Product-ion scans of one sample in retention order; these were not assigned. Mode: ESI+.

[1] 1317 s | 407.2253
**Strong** 407.2270
**Medium** 327.2281
**Weak** 91.0484 95.0797 110.0571 121.1081 165.9950 270.1541 292.1477 309.2302 310.2230 328.2333 349.2585 355.2613 357.2781 373.2710 374.2895 388.2105 389.2148 391.2876 392.2004 405.2690

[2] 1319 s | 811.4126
**Strong** 386.2118 497.2438 498.2447 793.3936 794.3984 795.3948
**Medium** 287.1691 288.1338 315.1717 360.1822 371.2590 376.1677 387.2147 391.1937 479.2364 480.2358 492.2524 499.2468 674.3445 811.4016
**Weak** 272.1154 762.3732

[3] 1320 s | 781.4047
**Strong** 462.2402 481.2510 482.2517 750.3818 781.3950
**Medium** 134.0994 288.1354 301.1521 371.2585 409.2195 410.2156 411.2219 412.2033 463.2422 749.3744 751.3821
**Weak** 273.1514 413.2979 449.2242 450.2199 467.2290 480.2594

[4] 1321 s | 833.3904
**Strong** 673.3121 674.3118 803.3795 833.3830
**Medium** 309.1623 310.1593 311.1363 313.1299 328.1429 368.1945 369.1914 371.2621 383.1806 384.1838 464.2761 675.3072 802.3669 804.3671
**Weak** 327.1261 329.1173 382.1712 538.2241

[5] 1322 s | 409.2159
**Strong** 338.2557 355.2643 356.2775 357.2744 371.2633 394.2185 407.3152
**Medium** 95.0819 145.0988 257.1344 260.0673 274.1438 275.1781 281.1324 312.1358 319.2385 331.2631 335.3257 337.2396 375.2534 391.2953 392.1860

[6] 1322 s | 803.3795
**Strong** 371.2538 393.2424 434.2744 643.2992 803.3831
**Medium** 295.1313 313.1238 314.1210 372.2545 394.2362 415.3248 435.2785 456.2302 472.2141 644.2935 763.4961 773.3762 774.3731
**Weak** 416.3250 473.2443 587.2553 764.5279

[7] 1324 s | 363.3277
**Strong** 361.2387 363.3263
**Medium** 105.0702 325.2051 345.3235
**Weak** 94.0267 103.1048 116.0440 119.0921 121.0998 256.2958 271.1838 295.2359 297.1759 302.2447 305.1496 319.1036 331.1835 335.3336 346.3082 347.2224 349.1426

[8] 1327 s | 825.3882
**Strong** 807.3740 808.3779 809.3820
**Medium** 273.1573 274.1593 288.1367 376.1773 400.1883 476.2205 497.2513 498.2383 687.3209 688.3334 689.3264 794.3647 795.3654 825.3832
**Weak** 329.1545 431.2294 477.2451 719.3280 776.3613

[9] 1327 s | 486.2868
**Strong** 486.2886
**Medium** 468.2825
**Weak** 105.0684 106.0818 114.0902 120.0482 262.1799 266.1366 292.1501 293.1683 294.1519 310.1467 312.1671 324.1857 328.1609 338.1673 339.1904 356.1731 424.2979 449.2355 469.2997 484.3718

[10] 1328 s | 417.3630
**Strong** 363.3255 364.3304
**Medium** 109.0990 345.3227 371.2563
**Weak** 91.0459 93.0697 95.0815 105.0652 107.0854 137.1325 265.2074 277.2128 279.2290 293.2499 295.2315 327.2911 346.3238 365.3348 372.2608 381.3189 415.3100

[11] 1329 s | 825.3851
**Strong** 807.3771 808.3721 809.3801
**Medium** 273.1529 288.1301 376.1722 400.1835 497.2464 688.3235 689.3230 810.3961 825.3882
**Weak** 301.1508 329.1552 401.1987 477.2232 479.2531 498.2463 690.3309 776.3544 794.3665 795.3734

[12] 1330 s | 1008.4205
**Strong** 1008.4183
**Medium** 601.2670 841.3599 933.3709 977.3932 978.4158
**Weak** 312.1308 441.2071 442.1864 486.1845 502.1893 503.1640 522.2265 559.2397 628.2536 644.2887 650.2493 711.2877 733.3214 735.3479 842.3483 992.4821

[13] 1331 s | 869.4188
**Strong** 373.1747 497.2470 807.3837 808.3760 825.3642 826.3917 853.4034
**Medium** 288.1238 374.1819 391.1859 401.1905 439.3388 448.2183 454.2963 498.2376 507.2505 688.3210 719.3324 734.3261 809.3778 852.4104 854.4161

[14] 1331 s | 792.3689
**Strong** 603.5380 604.5408
**Medium** 107.0850 288.1420 328.1507 339.2913 413.1799 414.2049 420.2294 431.1911 432.2034 436.2756 439.3283 500.2186 501.3557 517.2469 605.5558 606.5444 688.3405 777.3617
**Weak** 393.2620 687.2980

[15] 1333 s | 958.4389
**Strong** 349.1203 497.2421 611.3276 738.3741 755.3851 756.3855 757.3844
**Medium** 273.1436 288.1317 321.1229 350.1259 462.2075 498.2380 610.3207 612.3390 737.3730 739.3708 941.4202 942.4006
**Weak** 289.1381 463.2039 958.4529

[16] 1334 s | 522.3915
**Strong** 522.3878
**Weak** 113.1376 134.0022 263.1389 271.1802 295.1567 313.1771 320.1486 339.2952 371.2368 384.2199 391.2459 407.2288 426.3176 436.2441 437.3762 469.3438 485.2942 488.3419 507.8213 520.2606 520.4059

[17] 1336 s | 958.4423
**Strong** 611.3305 738.3729 755.3863 756.3829 757.3909
**Medium** 349.1211 350.1275 497.2391 498.2558 610.3354 612.3323 737.3644 739.3681 941.4357 942.4279
**Weak** 288.1313 321.1283 322.1263 330.1809 376.1613 462.2047 958.4450

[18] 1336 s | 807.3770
**Strong** 273.1544 299.1290 304.1125 327.2310 375.1874 400.1711 451.2301 463.1958 476.2420 497.2454 541.2275 558.2609 789.3873 790.3795 791.3570 792.3710 793.3890 807.3823
**Medium** 421.2629 503.2579 703.3199 765.3966

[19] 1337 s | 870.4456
**Strong** 808.3751 809.3912 826.3954 827.3854
**Medium** 273.1521 274.1510 288.1443 289.1354 299.1520 400.1928 688.3337 689.3243 690.3438 807.3706 810.3809 825.4017 855.3758
**Weak** 301.1453 358.1493 591.2758 794.4008 828.4131

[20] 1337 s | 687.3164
**Strong** 108.0835 120.0423 259.0815 261.1605 265.1291 273.1257 296.1718 311.1465 313.0706 323.0790 361.2645 382.2559 419.2182 425.2600 430.1402 439.1622 515.3217 522.2781 602.4454 635.4224 658.3828 684.5375

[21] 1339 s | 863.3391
**Strong** 121.1529 314.2383 343.1273 346.0938 358.0902 386.1252 387.1136 418.1305 429.1847 457.4406 497.4043 541.6774 582.2875 661.2653 704.2576 705.2711 730.4752 731.6866 833.3701
**Medium** 388.1221 541.3779 592.3610

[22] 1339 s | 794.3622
**Strong** 777.3690 778.3693
**Medium** 134.1035 288.1381 346.1698 400.1839 449.2235 467.2414 468.2241 490.2130 506.2301 605.5424 689.3499 763.3588 764.3491 779.3464
**Weak** 289.1456 290.1486 454.2957 617.4149 688.3088 765.3904

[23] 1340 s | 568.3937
**Strong** 273.2274 346.2052 566.4342
**Medium** 133.1059 135.1069 144.0937 259.0908 294.0928 298.1222 309.1922 311.2264 324.3218 347.2335 371.2237 397.2353 404.2410 414.2477 430.2641 473.2740 476.3189 523.3019 532.3984

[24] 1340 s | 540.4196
**Strong** 91.0519 312.1895 331.2571 523.3943 538.3226 540.4177
**Medium** 160.0947 285.1558 293.2489 327.1382 361.2244 374.1845 401.2527 404.2679 407.1461 429.3349 489.2711 498.2839 504.3053 508.3009 524.3347 538.8370

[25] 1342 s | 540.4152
**Strong** 132.0395 150.0642 291.2250 306.1875 309.2444 375.2104 380.2717 386.2672 400.2749 405.2398 413.2297 428.2967 465.3499 509.3319 520.3058 523.3798 524.4301 537.3503 538.3936
**Medium** 110.0460 331.2485 480.3295

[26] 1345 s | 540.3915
**Strong** 132.0466
**Medium** 150.0582 157.1223 309.2262 523.3880 524.3745 538.3250
**Weak** 104.0449 107.0788 115.0784 118.0919 133.0459 285.0481 331.2694 367.2599 368.2495 404.2792 405.2214 508.2396 521.3718 522.3152 537.4956

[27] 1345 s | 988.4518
**Strong** 379.1350 497.2345 971.4398 972.4401 988.4502
**Medium** 273.1284 288.1349 299.1504 335.1282 362.1257 376.1692 378.1208 380.1245 447.2191 492.2007 852.3802 940.3918 944.4200 953.4488 958.4249 970.4454 973.4370

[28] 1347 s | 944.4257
**Strong** 307.1042 335.1109 336.1044 927.4160 928.4217
**Medium** 272.1127 273.1311 289.1102 290.1417 308.1174 337.1044 420.1923 448.1989 449.2138 498.2508 753.3636 808.3917 809.3738 810.3827 839.3914 840.3993 929.4134

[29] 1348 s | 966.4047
**Strong** 327.1085 442.1826 460.1868 461.1589 462.1674 526.2511 601.2865 602.2830 966.3976
**Medium** 268.1333 338.1507 382.1682 398.1897 459.1879 496.2399 501.2013 603.2957 644.2654 645.2780 715.3176 789.3258 938.3868

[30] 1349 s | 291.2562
**Strong** 95.9580 103.0430 110.0950 111.0441 115.0539 119.0457 145.1087 247.1947 259.1222 271.1935 273.2140 274.2165 275.1932 276.0750 276.2032 277.1840 289.2321
**Medium** 121.0740 215.0369 261.0546 275.8819 277.2857

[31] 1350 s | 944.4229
**Strong** 335.1021 336.1088 927.4167 928.4276
**Medium** 272.1208 288.1287 289.1069 307.1139 308.1199 337.1046 420.1991 421.1986 449.1998 497.2485 498.2420 753.3497 754.3479 807.3679 840.3780 914.3950 915.4005 929.4091

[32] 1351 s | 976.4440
**Strong** 497.2402 708.3628 958.4418 959.4346 960.4495 976.4484
**Medium** 99.0498 150.0577 288.1450 289.1411 341.1513 349.1217 367.1338 376.1628 481.2253 498.2732 551.2532 657.2845 707.3337 798.3907 838.3820 871.4366

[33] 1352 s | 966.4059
**Strong** 268.1402 461.1745 527.2469 601.2844 602.2853 603.2800 966.4101
**Medium** 297.1592 327.1162 457.1930 458.1656 460.1797 463.1231 489.1899 496.2390 501.1947 517.2009 526.2504 604.2503 605.2482 617.2933 688.3553

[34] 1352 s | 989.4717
**Strong** 335.1049 944.4098 945.4320 946.4185
**Medium** 272.1226 273.1223 288.1283 289.1153 299.1324 307.1102 336.1062 420.1954 421.2003 567.2431 673.2901 913.3804 914.4088 926.4122 927.4205 928.4120
**Weak** 448.1837 973.4709

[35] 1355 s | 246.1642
**Strong** 91.0515 95.0748 101.0527 102.0389 103.0489 104.0464 111.0684 115.0612 120.0940 125.1025 130.0601 130.1529 134.0700 143.0702 144.0404 173.0702
**Medium** 104.8833 105.0523 117.0748 118.0561 129.0512 158.0784

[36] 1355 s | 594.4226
**Strong** 98.9879 121.1191 132.0512 300.1604 307.1058 331.2339 421.2638 439.2556 455.3416 456.2673 472.2304 540.3024 562.3902 575.3554 576.3041 592.3310
**Medium** 117.0922 299.1349 314.2267 356.1824 433.2507 540.7949

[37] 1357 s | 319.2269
**Strong** 319.2246
**Medium** 91.0441 105.0772 111.0637 116.0385 149.0318 264.1778 271.2045 272.2141 273.2307 303.0657 303.2239 317.1853
**Weak** 110.0590 123.1068 258.1488 284.0985 294.0939 300.1934 301.2471 304.2333 305.2301

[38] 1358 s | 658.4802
**Strong** 101.0611 297.1968 325.1891
**Medium** 319.2189 324.1757 333.2299 335.2003 363.2456 372.3354 391.2830 399.1951 641.4321 656.4291 656.7316
**Weak** 289.1510 309.2534 326.1904 341.1800 351.2447 451.3365 642.4624 655.3680

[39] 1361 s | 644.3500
**Strong** 297.1964 325.1941
**Medium** 326.1928
**Weak** 91.0522 101.0656 136.1144 298.2025 300.1931 305.1950 319.2263 326.3093 327.2092 349.2564 423.2585 437.2972 447.3229 452.2238 540.2902 613.3423 625.3969 641.3917 642.4072

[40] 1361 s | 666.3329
**Strong** 313.1212 506.2603 666.3374
**Medium** 290.1358 319.2109 320.1949 505.2540 635.3237 636.3563 663.4448 664.4341
**Weak** 109.1050 278.1277 314.1306 362.1725 372.2580 372.3618 374.1451 453.1730 507.2690 530.2853 591.3093

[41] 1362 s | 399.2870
**Strong** 381.2848 382.2846
**Weak** 97.0658 107.0870 268.1703 291.2104 309.2227 319.2770 323.2513 324.2704 337.2486 363.2841 364.2616 365.2636 366.3018 383.2767 397.3159

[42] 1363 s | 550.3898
**Strong** 93.0722 125.0686 272.0798 378.1555 387.2003 397.2747 411.2048 415.2018 503.2904 510.3077 517.2139 532.2734 535.3746 547.3445 548.2965
**Medium** 266.1151 297.2558 337.1434 355.2766 417.2883 504.2973 505.2863

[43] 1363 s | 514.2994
**Strong** 496.2963 497.2970 514.3015
**Medium** 126.0367 329.3024 355.2877 482.2370 498.2837 512.3215
**Weak** 99.0273 275.1026 279.1711 330.2834 354.1645 359.1720 375.1930 377.2104 379.2293 453.3308 468.2206 499.3090 511.3230

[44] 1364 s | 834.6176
**Strong** 351.2349 369.2394 371.2642 378.1964 414.2380 432.2720 819.5428 820.5605 834.6216
**Medium** 273.1414 372.2637 396.2943 412.2343 429.1691 435.2574 466.3812 468.2306 483.2397 497.2581 737.5137 818.5610 821.4191

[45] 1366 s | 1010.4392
**Strong** 312.1310 672.3132 1010.4325
**Medium** 309.1734 313.1450 327.1090 368.1929 381.1596 383.1621 602.2905 673.3171 773.3253 774.3161
**Weak** 296.1153 311.1422 377.1490 382.1396 566.2766 667.3010 668.2868 979.3958 980.4045

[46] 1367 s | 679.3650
**Strong** 374.1987
**Medium** 375.2083 663.4448 679.3715
**Weak** 292.1520 310.1760 333.2162 338.1780 356.1845 368.2441 372.1305 376.2021 377.2286 379.2439 383.1479 383.2689 405.2564 439.2126 495.2585 607.3962 664.4321 677.3663

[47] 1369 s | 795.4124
**Strong** 476.2557 477.2661 481.2487 482.2499 795.4146
**Medium** 134.0982 288.1415 315.1699 763.3827 764.3910 765.3904
**Weak** 259.1780 287.1819 359.1688 449.2204 450.2134 451.2402 483.2605 594.3344 595.3475 635.3331 766.4208

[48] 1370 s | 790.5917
**Strong** 476.2565 481.2483 603.5371 604.5331 790.5801
**Medium** 291.2229 474.2254 475.2570 605.5627 763.3684 764.3975 773.5703
**Weak** 287.1700 288.1312 339.2978 378.1730 465.3432 492.2442 494.2476 495.3161 774.5538 775.5647

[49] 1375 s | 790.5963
**Strong** 603.5410 790.5872
**Medium** 476.2699 481.2531 604.5624 773.5626 774.5709
**Weak** 134.1015 273.1483 291.2146 315.1727 339.2898 349.2614 350.2573 377.2482 465.3380 483.3468 495.2874 501.3348 605.5352 764.4053 775.5666

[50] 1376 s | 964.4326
**Strong** 288.1252 312.1305 371.1073 372.1214 373.1015 458.1745 512.2431
**Medium** 134.1015 346.1241 382.1490 428.1752 450.2166 457.1806 460.1609 482.2556 504.2407 588.3043 646.3096 658.2729 733.3298 804.3310 805.3399

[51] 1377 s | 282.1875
**Strong** 282.1863
**Medium** 130.0671
**Weak** 115.0524 129.0666 131.0687 143.0729 154.0733 155.0760 156.0837 167.0778 168.0852 254.1892 255.1941

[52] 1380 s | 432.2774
**Strong** 117.0635 120.0450 132.0422 146.0666 361.2989 396.2540 414.2544 430.2678
**Medium** 107.0894 188.1159 206.1194 277.2023 278.1453 291.1909 311.2893 315.1762 329.1897 358.2678 362.3205 379.3104 395.2912 397.2601

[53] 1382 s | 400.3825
**Strong** 311.2971 400.3808
**Medium** 312.2988 337.2436
**Weak** 98.0864 105.0644 109.0974 301.2120 319.2300 320.2247 328.2086 328.3175 338.2426 339.2564 347.2598 355.2565 366.3203 367.2312 381.2657 382.2429 384.2443 398.3420

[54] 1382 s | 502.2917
**Strong** 459.2545
**Medium** 441.2477 460.2699 485.3170 500.3816
**Weak** 282.1707 291.2450 322.1724 333.1147 339.3141 340.2029 362.2157 365.2089 387.3237 423.9554 426.1999 439.2497 449.2192 451.3104 458.2929 467.3261 484.2961

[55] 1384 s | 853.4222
**Strong** 134.0973 260.0923 288.1331 345.1718 346.1867 359.1723 373.1814 391.2000 481.2478 482.2485 483.2515 497.2465 534.2521 535.2816 749.3160 822.3807 823.3802 837.3803 838.3758
**Medium** 317.2064 536.2673 824.3741

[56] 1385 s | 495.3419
**Strong** 105.0674 121.0596 275.1992 277.2243 292.0698 293.2037 305.2070 310.0922 326.1367 341.2479 358.3276 361.2360 363.2656 377.3094 401.3376 423.3192 427.3124 431.1808 441.3398 463.2133 466.2801 493.3378

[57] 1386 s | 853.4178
**Strong** 288.1261 317.1761 481.2501 482.2529 483.2458 534.2684 535.2675 822.4170 823.3959 837.3776 838.3848 853.4191
**Medium** 134.0903 260.0918 274.1598 318.1995 374.1791 497.2524 536.2828 553.2765 693.3526 824.4207

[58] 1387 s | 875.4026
**Strong** 276.8885 283.0823 314.1161 316.1267 322.3085 367.1618 369.1953 378.2654 385.1715 386.1426 412.2748 450.2845 457.2754 529.2395 545.2286 601.3298 628.2778 716.3149 717.3360 764.4034 846.3813 847.3564

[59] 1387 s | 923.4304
**Strong** 121.0679 135.0940 254.1130 259.0955 270.1773 299.1165 311.1452 315.2051 328.1432 338.2432 346.1298 425.3684 447.2050 449.2133 502.2841 525.3068 582.2731 632.3485 657.0939 895.4783 907.4046 908.4597

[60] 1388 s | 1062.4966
**Strong** 288.1418 435.1508 781.3564 782.3716 889.4111 890.4249 891.4209 907.4012 1026.4425 1044.4840 1045.4861
**Medium** 280.0890 347.1563 376.1670 417.1773 567.2680 643.2969 707.3573 708.3860 777.3665 809.3714 871.3881

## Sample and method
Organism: Micromonospora aurantiaca
Mass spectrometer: micrOTOF-Q II
Preparation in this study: Cultivation in A1 liquid medium, ethyl acetate extraction, LC-MS on micrOTOF-Q II.
Material: culture extract
Extract: ethyl acetate
Medium: A1 liquid medium
Study: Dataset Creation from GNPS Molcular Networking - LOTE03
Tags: Marine, Bacteria
